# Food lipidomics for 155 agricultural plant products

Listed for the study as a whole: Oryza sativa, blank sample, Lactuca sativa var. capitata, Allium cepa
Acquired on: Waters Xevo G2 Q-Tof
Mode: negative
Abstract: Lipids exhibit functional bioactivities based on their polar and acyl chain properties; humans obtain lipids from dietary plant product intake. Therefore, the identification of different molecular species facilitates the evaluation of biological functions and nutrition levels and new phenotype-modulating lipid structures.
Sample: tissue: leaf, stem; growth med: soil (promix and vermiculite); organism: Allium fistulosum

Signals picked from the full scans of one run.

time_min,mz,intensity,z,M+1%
10.91,187.938,2.7e2,-,-
10.91,157.931,2.4e2,-,-
10.92,696.467,4.2e2,-,-
10.92,693.453,5.5e2,-,-
10.92,938.523,4.2e2,-,-
10.92,139.004,2.3e2,-,-
10.92,136.053,2.2e2,-,-
10.93,123.056,2.4e2,-,-
10.93,169.878,4.4e2,-,-
10.93,106.039,2.6e2,-,-
10.94,219.851,3.1e2,-,-
10.94,694.465,2.0e2,-,-
10.94,146.879,1.9e2,-,-
10.95,199.803,3.0e2,-,-
10.95,324.717,2.0e2,-,-
10.95,142.885,3.4e2,-,-
10.95,221.841,3.2e2,-,-
10.95,691.440,2.9e2,-,-
10.96,197.814,5.3e2,-,-
10.96,951.537,2.5e2,-,-
10.97,130.040,2.4e2,-,-
10.97,485.283,2.3e2,-,-
10.98,430.633,3.1e2,-,-
10.98,694.459,2.7e2,-,-
10.99,185.915,2.3e2,-,-
10.99,324.715,2.2e2,-,-
10.99,938.542,5.1e2,-,-
10.99,320.719,3.5e2,-,-
11.00,144.879,4.7e2,-,-
11.00,322.721,5.5e2,-,-
11.01,219.846,2.9e2,-,-
11.02,195.814,4.6e2,-,-
11.02,492.120,3.3e2,-,-
11.02,672.462,3.3e2,-,-
11.02,197.805,3.4e2,-,-
11.03,124.052,2.6e2,-,-
11.04,696.485,2.3e2,-,-
11.04,146.881,3.3e2,-,-
11.05,693.453,4.8e2,1,44
11.06,322.714,3.9e2,-,-
11.06,148.054,2.2e2,-,-
11.06,672.484,2.2e2,-,-
11.06,197.807,6.2e2,-,-
11.06,318.721,2.2e2,-,-
11.06,670.469,3.2e2,-,-
11.06,107.026,2.3e2,-,-
11.07,937.538,2.7e2,-,-
11.07,106.041,2.3e2,-,-
11.07,261.891,2.2e2,-,-
11.08,320.721,3.7e2,-,-
11.08,286.750,2.3e2,-,-
11.08,182.840,2.2e2,-,-
11.08,231.935,2.2e2,-,-
11.08,146.964,2.8e2,-,-
11.08,127.050,1.9e2,-,-
11.09,951.514,2.6e2,-,-
11.09,693.438,5.2e2,-,-
11.10,696.458,4.2e2,-,-
11.10,696.470,4.6e2,-,-
11.10,907.896,2.9e2,-,-
11.11,698.479,2.0e2,-,-
11.11,142.882,2.9e2,-,-
11.11,123.058,3.1e2,-,-
11.12,673.481,1.9e2,-,-
11.13,109.045,4.7e2,-,-
11.13,734.462,2.4e2,-,-
11.13,182.838,3.7e2,-,-
11.13,937.523,3.1e2,-,-
11.13,139.009,2.9e2,-,-
11.13,324.717,3.2e2,-,-
11.13,318.714,2.9e2,-,-
11.13,199.800,2.1e2,-,-
11.14,937.542,2.8e2,-,-
11.15,134.038,5.3e2,-,-
11.16,124.051,4.8e2,-,-
11.16,142.880,5.3e2,-,-
11.16,219.848,5.1e2,-,-
11.17,180.837,8.2e2,-,-
11.18,127.047,2.7e2,-,-
11.18,691.438,2.9e2,-,-
11.18,144.880,5.2e2,-,-
11.18,672.468,4.7e2,-,-
11.18,187.941,2.7e2,-,-
11.18,377.275,2.2e2,-,-
11.19,195.805,3.3e2,-,-
11.19,127.053,2.5e2,-,-
11.19,199.806,2.1e2,-,-
11.20,123.055,2.5e2,-,-
11.20,150.066,2.1e2,-,-
11.20,182.837,2.4e2,-,-
11.20,951.492,2.2e2,-,-
11.20,138.026,2.0e2,-,-
11.21,697.480,5.0e2,-,-
11.21,696.469,3.4e2,-,-
11.21,320.713,4.5e2,-,-
11.22,938.541,2.8e2,-,-
11.22,670.446,2.7e2,-,-
11.22,106.039,2.3e2,-,-
11.22,673.482,3.2e2,-,-
11.22,732.453,2.3e2,-,-
11.22,754.426,2.1e2,-,-
11.23,322.715,4.8e2,-,-
11.23,146.971,2.6e2,-,-
11.23,101.934,2.0e2,-,-
11.24,951.525,3.8e2,-,-
11.24,691.438,3.7e2,-,-
11.25,672.473,4.7e2,-,-
11.25,142.888,2.2e2,-,-
11.25,322.720,4.7e2,-,-
11.26,729.439,3.2e2,-,-
11.26,130.038,2.7e2,-,-
11.26,694.461,2.7e2,-,-
11.26,123.055,3.5e2,-,-
11.26,195.811,2.7e2,-,-
11.27,694.453,2.3e2,-,-
11.27,288.752,1.9e2,-,-
11.27,124.050,5.0e2,-,-
11.27,199.805,2.7e2,-,-
11.28,219.843,3.5e2,-,-
11.28,672.461,2.8e2,-,-
11.29,324.714,3.7e2,-,-
11.29,136.051,2.6e2,-,-
11.29,144.882,4.0e2,-,-
11.29,142.883,3.5e2,-,-
11.29,261.894,3.3e2,-,-
11.29,937.533,3.5e2,-,-
11.29,106.042,2.4e2,-,-
11.29,159.977,2.4e2,-,-
11.29,112.996,2.1e2,-,-
11.30,195.808,6.0e2,-,-
11.30,127.052,2.5e2,-,-
11.30,197.807,5.9e2,-,-
11.30,693.452,4.0e2,-,-
11.31,320.715,4.4e2,-,-
11.31,134.038,1.9e2,-,-
11.32,146.876,3.2e2,-,-
11.32,197.804,2.5e2,-,-
11.32,162.842,2.3e2,-,-
11.32,672.474,4.0e2,-,-
11.32,148.051,2.3e2,-,-
11.33,951.510,2.7e2,1,88
11.33,195.815,2.2e2,-,-
11.34,691.433,4.8e2,-,-
11.34,144.884,4.3e2,-,-
11.34,937.559,3.3e2,-,-
11.34,324.716,2.0e2,-,-
11.34,320.719,3.7e2,-,-
11.34,142.881,3.2e2,-,-
11.35,221.842,2.6e2,-,-
11.35,101.930,2.3e2,-,-
11.35,106.043,2.0e2,-,-
11.37,124.051,3.1e2,-,-
11.37,673.475,2.8e2,-,-
11.37,174.953,2.0e2,-,-
11.37,754.446,1.9e2,-,-
11.38,136.051,2.1e2,-,-
11.38,144.882,4.9e2,-,-
11.39,123.057,3.0e2,-,-
11.40,157.929,2.2e2,-,-
11.40,201.959,2.4e2,-,-
11.41,142.884,4.4e2,-,-
11.41,195.810,4.3e2,-,-
11.41,670.458,3.3e2,-,-
11.41,297.871,2.9e2,-,-
11.44,695.469,8.0e2,-,-
11.44,693.452,5.1e2,-,-
11.44,288.753,2.4e2,-,-
11.44,672.478,3.1e2,-,-
11.45,485.282,3.2e2,-,-
11.45,130.042,2.7e2,-,-
11.45,148.052,2.3e2,-,-
11.46,937.525,4.7e2,1,39
11.46,320.723,2.2e2,-,-
11.46,673.478,3.6e2,-,-
11.46,134.893,3.3e2,-,-
11.46,672.468,3.2e2,-,-
11.47,322.712,7.4e2,-,-
11.47,698.494,2.4e2,-,-
11.47,144.922,2.0e2,-,-
11.47,696.467,6.1e2,-,-
11.47,195.814,3.3e2,-,-
11.48,322.716,3.6e2,-,-
11.48,187.939,3.4e2,-,-
11.48,123.052,3.2e2,-,-
11.49,694.447,2.1e2,-,-
11.50,146.965,3.4e2,-,-
11.50,221.843,2.6e2,-,-
11.51,288.751,2.1e2,-,-
11.51,696.483,7.0e2,-,-
11.51,182.838,3.4e2,-,-
11.52,197.806,2.2e2,-,-
11.52,670.450,7.1e2,-,-
11.52,106.038,2.3e2,-,-
11.53,142.881,6.6e2,-,-
11.53,195.810,3.4e2,-,-
11.53,157.930,2.0e2,-,-
11.53,138.022,2.5e2,-,-
11.54,691.444,3.3e2,-,-
11.54,197.809,4.7e2,-,-
11.54,201.957,3.0e2,-,-
11.55,144.881,5.5e2,-,-
11.55,106.041,2.0e2,-,-
11.55,697.471,4.3e2,-,-
11.55,182.836,6.0e2,-,-
11.56,322.722,3.2e2,-,-
11.58,127.053,7.8e2,-,-
11.58,322.714,7.8e2,-,-
11.58,694.452,4.3e2,-,-
11.58,134.893,2.1e2,-,-
11.58,142.883,3.8e2,-,-
11.58,146.964,3.2e2,-,-
11.58,195.812,2.9e2,-,-
11.58,756.441,2.0e2,-,-
11.59,139.009,1.9e2,-,-
11.60,159.978,2.2e2,-,-
11.60,324.712,4.5e2,-,-
11.60,150.069,2.3e2,-,-
11.60,231.933,2.2e2,-,-
11.61,110.035,4.6e2,-,-
11.61,148.050,2.3e2,-,-
11.62,672.474,6.8e2,1,32
11.62,219.847,3.2e2,-,-
11.62,318.720,1.9e2,-,-
11.63,197.808,5.9e2,-,-
11.63,697.480,5.9e2,-,-
11.63,127.043,4.5e2,-,-
11.63,219.839,1.9e2,-,-
11.63,693.451,4.6e2,-,-
11.65,672.464,4.3e2,-,-
11.65,146.966,3.9e2,-,-
11.65,937.553,2.2e2,-,-
11.65,124.053,2.1e2,-,-
11.65,221.842,3.7e2,-,-
11.65,106.042,3.5e2,-,-
11.66,101.932,2.4e2,-,-
11.66,106.035,2.3e2,-,-
11.67,696.470,5.0e2,-,-
11.67,672.469,3.8e2,-,-
11.67,670.466,3.6e2,-,-
11.67,127.053,3.2e2,-,-
11.68,691.440,2.4e2,-,-
11.68,243.958,2.3e2,-,-
11.68,221.838,3.1e2,-,-
11.68,288.760,2.1e2,-,-
11.69,696.484,3.3e2,-,-
11.69,694.452,2.1e2,-,-
11.70,937.529,3.0e2,-,-
11.70,127.050,2.8e2,-,-
11.70,136.052,2.6e2,-,-
11.70,320.721,5.4e2,-,-
11.71,195.812,3.2e2,-,-
11.71,101.934,2.4e2,-,-
11.71,201.961,2.0e2,-,-
11.72,951.492,4.0e2,-,-
11.72,120.057,3.2e2,-,-
11.72,485.278,2.7e2,-,-
11.73,130.040,6.7e2,-,-
11.73,197.812,3.3e2,-,-
11.73,123.059,2.3e2,-,-
11.73,322.715,5.0e2,-,-
11.74,672.476,4.8e2,-,-
11.74,696.458,3.7e2,-,-
11.74,670.446,3.6e2,-,-
11.74,257.822,2.0e2,-,-
11.75,146.968,2.8e2,-,-
11.75,187.938,4.0e2,-,-
11.76,320.717,5.0e2,-,-
11.76,693.452,3.7e2,-,-
11.76,124.049,2.5e2,-,-
11.77,142.882,5.4e2,-,-
11.77,691.426,3.1e2,-,-
11.77,692.429,2.4e2,-,-
11.77,146.879,2.8e2,-,-
11.77,139.008,2.0e2,-,-
11.78,937.534,3.6e2,-,-
11.80,146.962,2.4e2,-,-
11.80,162.842,2.4e2,-,-
11.80,139.050,2.2e2,-,-
11.80,127.054,1.9e2,-,-
11.81,670.449,4.2e2,-,-
11.81,144.880,4.0e2,-,-
11.81,199.804,2.6e2,-,-
11.81,691.445,2.6e2,-,-
11.82,221.838,3.9e2,-,-
11.82,697.492,3.8e2,-,-
11.82,485.285,2.0e2,-,-
11.82,691.430,3.1e2,-,-
11.82,159.975,3.0e2,-,-
11.82,694.452,3.0e2,-,-
11.82,219.851,2.8e2,-,-
11.83,142.880,2.6e2,-,-
11.83,134.034,4.3e2,-,-
11.84,123.056,3.1e2,-,-
11.84,134.038,2.6e2,-,-
11.85,697.475,4.6e2,-,-
11.86,201.959,2.0e2,-,-
11.86,101.935,6.5e2,-,-
11.86,127.049,2.2e2,-,-
11.87,320.719,4.7e2,-,-
11.87,951.518,2.8e2,-,-
11.87,197.807,4.5e2,-,-
11.87,937.538,3.2e2,-,-
11.88,106.042,3.6e2,-,-
11.88,112.039,2.0e2,-,-
11.89,670.457,3.1e2,-,-
11.89,146.966,2.0e2,-,-
11.90,148.051,2.2e2,-,-
11.90,110.038,3.4e2,-,-
11.90,152.042,3.2e2,-,-
11.90,485.276,2.3e2,-,-
11.90,729.411,2.2e2,-,-
11.90,673.455,3.1e2,-,-
11.90,199.806,2.4e2,-,-
11.91,197.808,5.0e2,-,-
11.91,324.959,2.4e2,-,-
11.92,159.980,3.0e2,-,-
11.92,142.884,2.8e2,-,-
11.92,106.039,2.6e2,-,-
11.92,696.473,6.9e2,-,-
11.93,691.438,3.5e2,-,-
11.93,134.896,2.6e2,-,-
11.94,136.050,3.3e2,-,-
11.94,870.632,2.3e2,-,-
11.94,137.004,2.0e2,-,-
11.94,195.813,3.6e2,-,-
11.94,670.457,3.4e2,-,-
11.94,134.035,2.7e2,-,-
11.95,142.880,2.2e2,-,-
11.95,187.942,3.1e2,-,-
11.95,219.846,3.5e2,-,-
11.96,669.448,6.8e2,-,-
11.96,100.935,7.6e2,-,-
11.97,693.434,3.4e2,-,-
11.97,673.474,2.3e2,-,-
11.98,691.433,2.8e2,-,-
11.98,951.519,2.1e2,-,-
11.98,201.953,3.0e2,-,-
11.99,322.719,4.4e2,-,-
11.99,146.880,2.8e2,-,-
11.99,159.975,2.4e2,-,-
12.00,693.454,3.6e2,-,-
12.00,494.109,2.5e2,-,-
12.00,692.437,1.9e2,-,-
12.00,142.881,2.7e2,-,-
12.01,672.473,5.0e2,-,-
12.01,324.710,2.6e2,-,-
12.01,136.051,2.1e2,-,-
12.01,187.942,2.7e2,-,-
12.01,318.712,2.3e2,-,-
12.02,219.850,7.2e2,-,-
12.02,106.044,3.7e2,-,-
12.02,123.057,3.0e2,-,-
12.03,144.879,4.3e2,-,-
12.04,693.444,4.6e2,-,-
12.04,124.050,2.3e2,-,-
12.04,698.473,2.2e2,-,-
12.05,734.458,1.9e2,-,-
12.05,146.960,4.0e2,-,-
12.05,696.473,4.5e2,-,-
12.06,101.933,2.0e2,-,-
12.06,951.508,2.7e2,-,-
12.07,673.490,4.3e2,-,-
12.07,195.809,3.9e2,-,-
12.07,150.066,2.0e2,-,-
12.08,324.718,2.7e2,-,-
12.08,199.810,2.7e2,-,-
12.09,197.809,4.0e2,-,-
12.09,318.725,2.2e2,-,-
12.09,106.040,3.7e2,-,-
12.09,134.038,3.7e2,-,-
12.10,695.460,7.7e2,-,-
12.10,322.715,4.7e2,-,-
12.10,672.470,4.1e2,-,-
12.10,318.717,2.5e2,-,-
12.10,432.635,2.5e2,-,-
12.11,144.885,3.0e2,-,-
12.11,691.440,2.4e2,-,-
12.11,101.935,2.3e2,-,-
12.12,669.456,7.5e2,1,53
12.12,146.968,3.4e2,-,-
12.12,286.751,2.3e2,-,-
12.13,221.843,4.2e2,-,-
12.13,187.943,2.4e2,-,-
12.13,144.881,4.0e2,-,-
12.14,138.019,2.0e2,-,-
12.14,322.712,3.2e2,-,-
12.14,694.460,2.6e2,-,-
12.14,106.040,2.2e2,-,-
12.14,693.443,3.9e2,-,-
12.15,142.884,3.4e2,-,-
12.15,697.482,4.1e2,-,-
12.16,137.031,2.6e2,-,-
12.16,201.960,3.7e2,-,-
12.16,694.450,3.3e2,-,-
12.17,669.460,6.5e2,-,-
12.17,197.811,3.6e2,-,-
12.17,698.487,2.9e2,-,-
12.17,112.999,2.4e2,-,-
12.17,146.965,2.3e2,-,-
12.17,672.480,2.7e2,-,-
